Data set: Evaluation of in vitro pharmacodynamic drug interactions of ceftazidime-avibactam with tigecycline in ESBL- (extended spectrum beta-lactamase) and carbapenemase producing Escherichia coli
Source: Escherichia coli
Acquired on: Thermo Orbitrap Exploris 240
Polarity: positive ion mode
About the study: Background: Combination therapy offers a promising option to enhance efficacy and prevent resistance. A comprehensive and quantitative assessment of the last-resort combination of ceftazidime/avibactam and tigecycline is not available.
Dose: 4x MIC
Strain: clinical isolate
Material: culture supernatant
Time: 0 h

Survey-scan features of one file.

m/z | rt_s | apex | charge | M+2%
164.070 | 177 | 8.2e5 | - | -
721.449 | 177 | 8.0e5 | 1 | -
597.312 | 177 | 7.0e5 | - | -
219.113 | 177 | 6.2e5 | - | -
408.249 | 178 | 7.5e6 | 1 | -
240.102 | 178 | 6.8e6 | 1 | -
559.331 | 178 | 6.8e5 | - | -
350.207 | 179 | 6.3e6 | 1 | -
150.058 | 179 | 2.5e6 | - | -
644.376 | 179 | 2.0e6 | 1 | -
265.145 | 179 | 1.3e6 | - | -
245.128 | 179 | 1.1e6 | - | -
362.211 | 179 | 9.6e5 | - | -
719.433 | 179 | 7.3e5 | - | -
206.117 | 179 | 6.9e5 | - | -
114.066 | 180 | 7.4e6 | - | -
120.081 | 180 | 3.5e6 | 1 | -
85.076 | 180 | 1.5e6 | - | -
445.302 | 181 | 2.4e6 | 1 | -
622.380 | 181 | 2.2e6 | - | -
580.370 | 181 | 1.1e6 | 1 | -
735.391 | 181 | 1.1e6 | 1 | -
209.128 | 181 | 1.1e6 | - | -
521.173 | 181 | 9.3e5 | - | -
513.268 | 181 | 8.6e5 | 1 | -
624.396 | 181 | 8.2e5 | 1 | -
235.144 | 181 | 8.0e5 | - | -
189.102 | 181 | 7.8e5 | - | -
266.151 | 181 | 7.0e5 | - | -
104.107 | 182 | 7.1e6 | - | -
132.102 | 182 | 6.7e6 | - | -
261.090 | 182 | 3.9e6 | 1 | -
607.380 | 182 | 9.9e5 | 1 | -
658.379 | 182 | 8.3e5 | 1 | -
219.149 | 182 | 7.5e5 | - | -
358.143 | 182 | 6.2e5 | - | -
525.270 | 183 | 2.7e6 | 1 | -
416.215 | 183 | 6.6e5 | - | -
285.134 | 183 | 3.6e6 | 1 | -
623.384 | 183 | 8.1e5 | - | -
388.207 | 183 | 6.2e5 | - | -
385.281 | 184 | 8.9e5 | - | -
132.102 | 185 | 6.5e6 | - | -
265.147 | 185 | 8.2e5 | - | -
420.180 | 185 | 7.2e5 | - | -
556.333 | 186 | 1.1e6 | - | -
229.147 | 186 | 1.1e6 | - | -
287.171 | 187 | 3.9e6 | 1 | -
90.055 | 187 | 2.9e6 | 1 | -
396.195 | 187 | 1.8e6 | 1 | -
229.147 | 188 | 1.3e6 | - | -
76.039 | 188 | 8.5e5 | - | -
342.213 | 189 | 1.6e6 | - | -
227.125 | 189 | 9.1e5 | - | -
115.069 | 190 | 1.3e6 | - | -
104.053 | 191 | 1.4e6 | - | -
415.255 | 192 | 1.8e6 | 1 | -
429.282 | 192 | 1.3e6 | - | -
357.165 | 193 | 2.3e6 | 1 | -
286.176 | 193 | 1.1e6 | - | -
270.110 | 194 | 4.3e6 | - | -
229.148 | 194 | 1.3e6 | - | -
70.065 | 195 | 4.3e6 | - | -
120.081 | 195 | 1.7e6 | - | -
587.328 | 195 | 9.3e5 | - | -
229.162 | 195 | 1.5e6 | - | -
185.128 | 195 | 1.5e6 | 1 | -
199.180 | 195 | 6.1e5 | - | -
229.147 | 196 | 1.3e6 | - | -
487.312 | 196 | 1.1e6 | 1 | -
619.344 | 197 | 9.0e5 | 1 | -
231.158 | 197 | 8.1e5 | 1 | -
231.162 | 198 | 2.8e6 | - | -
305.149 | 198 | 2.0e6 | 1 | -
346.233 | 198 | 1.8e6 | - | -
227.175 | 198 | 1.1e6 | - | -
413.286 | 198 | 6.2e5 | - | -
556.370 | 199 | 3.3e6 | 1 | -
271.102 | 199 | 1.7e6 | - | -
641.422 | 199 | 9.0e5 | - | -
313.154 | 199 | 8.5e5 | 1 | -
479.253 | 199 | 7.0e5 | 1 | -
318.202 | 200 | 3.2e6 | - | -
545.373 | 200 | 3.1e6 | - | -
249.090 | 200 | 1.8e6 | - | -
586.286 | 200 | 1.2e6 | - | -
655.438 | 200 | 6.2e5 | 1 | -
417.216 | 201 | 1.1e6 | 1 | -
293.647 | 201 | 9.5e5 | - | -
414.279 | 203 | 8.2e5 | - | -
643.438 | 204 | 3.2e6 | 1 | 7
578.354 | 204 | 1.8e6 | - | -
229.164 | 204 | 1.1e6 | - | -
584.322 | 204 | 8.7e5 | 1 | -
445.302 | 205 | 1.1e6 | 1 | -
297.126 | 206 | 6.9e6 | 1 | -
413.275 | 206 | 3.1e6 | - | -
460.263 | 206 | 9.6e5 | - | -
70.065 | 207 | 3.8e6 | - | -
318.229 | 208 | 1.2e6 | - | -
359.160 | 209 | 3.4e6 | 1 | -
631.297 | 209 | 7.8e5 | 1 | -
633.312 | 209 | 3.1e6 | 1 | 10
120.081 | 209 | 1.3e6 | - | -
317.220 | 209 | 9.3e5 | - | -
316.211 | 209 | 8.1e5 | - | -
231.217 | 210 | 1.5e6 | - | -
718.365 | 210 | 8.7e5 | 1 | -
316.235 | 210 | 6.5e5 | - | -
273.144 | 210 | 6.2e5 | - | -
171.149 | 211 | 4.3e6 | 1 | -
316.213 | 211 | 7.4e5 | - | -
522.422 | 212 | 6.5e6 | 1 | -
437.369 | 212 | 1.6e6 | 1 | -
245.128 | 212 | 1.1e6 | - | -
364.186 | 212 | 6.5e5 | 1 | -
550.334 | 213 | 3.9e6 | - | -
459.260 | 213 | 3.8e6 | - | -
532.370 | 213 | 1.3e6 | - | -
259.165 | 213 | 1.1e6 | - | -
653.420 | 213 | 9.4e5 | - | -
579.358 | 213 | 7.7e5 | - | -
530.354 | 213 | 6.4e5 | - | -
651.406 | 214 | 3.1e6 | 1 | -
302.207 | 214 | 2.3e6 | 1 | -
104.109 | 214 | 1.2e6 | - | -
298.212 | 214 | 6.6e5 | - | -
213.160 | 215 | 3.6e6 | - | -
121.065 | 215 | 1.7e6 | - | -
229.097 | 215 | 1.1e6 | - | -
281.099 | 215 | 9.9e5 | - | -
186.168 | 215 | 6.8e5 | - | -
138.091 | 215 | 6.6e5 | - | -
156.077 | 215 | 6.0e5 | - | -
231.162 | 216 | 6.4e6 | - | -
482.297 | 216 | 1.7e6 | 1 | -
551.338 | 216 | 1.3e6 | - | -
497.242 | 216 | 1.2e6 | 1 | -
231.186 | 216 | 1.0e6 | - | -
219.134 | 216 | 7.5e5 | - | -
533.373 | 216 | 6.5e5 | - | -
399.260 | 217 | 4.7e6 | 1 | -
564.338 | 217 | 2.2e6 | - | -
231.121 | 217 | 2.1e6 | - | -
338.205 | 217 | 2.0e6 | - | -
219.149 | 217 | 1.6e6 | - | -
629.422 | 217 | 1.2e6 | - | -
231.184 | 217 | 1.1e6 | - | -
358.173 | 217 | 1.0e6 | - | -
72.079 | 218 | 4.3e6 | - | -
231.180 | 218 | 3.0e6 | - | -
270.182 | 218 | 1.4e6 | - | -
562.380 | 218 | 8.4e5 | 1 | -
374.147 | 218 | 6.2e5 | - | -
130.097 | 219 | 7.0e6 | - | -
566.354 | 219 | 4.2e6 | 1 | -
247.144 | 219 | 2.6e6 | 1 | -
120.081 | 219 | 1.6e6 | - | -
585.407 | 219 | 1.4e6 | - | -
557.401 | 219 | 1.3e6 | 1 | -
185.165 | 220 | 4.6e6 | - | -
565.342 | 220 | 9.0e5 | - | -
570.302 | 220 | 8.4e5 | - | -
598.323 | 220 | 7.9e5 | - | -
630.426 | 220 | 6.4e5 | - | -
690.336 | 220 | 6.2e5 | - | -
354.179 | 221 | 1.4e6 | - | -
461.333 | 221 | 1.2e6 | - | -
605.376 | 221 | 6.1e5 | - | -
548.365 | 221 | 9.2e5 | - | -
760.470 | 221 | 6.8e5 | - | -
271.189 | 222 | 3.7e6 | 1 | -
228.418 | 222 | 1.0e6 | - | -
195.113 | 222 | 9.1e5 | - | -
112.087 | 223 | 3.6e6 | - | -
200.128 | 223 | 1.3e6 | - | -
228.416 | 223 | 1.1e6 | - | -
279.133 | 223 | 8.4e5 | - | -
270.204 | 223 | 7.6e5 | - | -
231.122 | 224 | 2.3e6 | - | -
723.391 | 224 | 1.1e6 | 1 | -
665.338 | 224 | 8.5e5 | 1 | -
556.333 | 224 | 6.4e5 | - | -
491.286 | 225 | 7.1e6 | 1 | 7
461.242 | 225 | 3.4e6 | - | -
236.116 | 225 | 1.4e6 | - | -
231.190 | 225 | 1.1e6 | - | -
257.186 | 225 | 1.0e6 | - | -
234.178 | 225 | 8.7e5 | - | -
272.199 | 225 | 8.5e5 | - | -
577.370 | 225 | 6.1e5 | - | -
342.249 | 226 | 1.6e6 | - | -
639.419 | 226 | 9.9e5 | - | -
231.217 | 227 | 1.6e6 | - | -
385.244 | 228 | 3.7e6 | - | -
462.246 | 228 | 9.2e5 | - | -
352.163 | 228 | 6.7e5 | - | -
87.100 | 229 | 1.7e6 | - | -
86.095 | 229 | 1.3e6 | - | -
435.176 | 229 | 1.2e6 | - | -
